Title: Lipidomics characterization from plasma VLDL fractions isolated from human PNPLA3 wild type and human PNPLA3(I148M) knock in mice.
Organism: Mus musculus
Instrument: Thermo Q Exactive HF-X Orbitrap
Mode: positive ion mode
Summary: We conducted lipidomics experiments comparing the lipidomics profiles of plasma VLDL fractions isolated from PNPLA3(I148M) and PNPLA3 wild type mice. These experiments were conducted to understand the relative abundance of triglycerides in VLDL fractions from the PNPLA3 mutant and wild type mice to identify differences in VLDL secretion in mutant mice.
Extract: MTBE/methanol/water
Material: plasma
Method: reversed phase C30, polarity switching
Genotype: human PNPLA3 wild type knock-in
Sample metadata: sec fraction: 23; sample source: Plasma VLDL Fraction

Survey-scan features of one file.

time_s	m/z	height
1422	249.096	1.4e5
1422	252.109	1.3e5
1422	329.245	1.3e5
1422	357.188	1.2e5
1423	936.896	1.9e5
1423	744.674	1.7e5
1423	1049.131	1.7e5
1423	378.321	1.7e5
1423	288.130	1.5e5
1424	320.256	1.9e5
1424	214.180	1.9e5
1424	228.146	1.4e5
1424	716.632	1.3e5
1424	238.191	1.2e5
1424	209.165	1.2e5
1424	238.116	1.2e5
1425	766.717	2.5e5
1425	218.108	1.5e5
1426	1099.093	2.1e5
1426	421.365	1.5e5
1427	215.125	4.9e5
1427	475.394	1.7e5
1427	453.325	1.4e5
1427	1043.030	1.3e5
1428	309.203	1.6e5
1428	272.186	1.3e5
1428	245.161	1.2e5
1428	205.075	1.3e5
1429	283.080	3.1e5
1429	261.196	2.3e5
1429	232.165	1.6e5
1429	278.269	1.6e5
1429	254.161	1.6e5
1430	335.978	1.8e5
1431	600.469	1.6e5
1431	1154.153	1.5e5
1431	509.475	1.3e5
1432	725.688	1.9e5
1432	691.611	1.4e5
1432	277.202	1.3e5
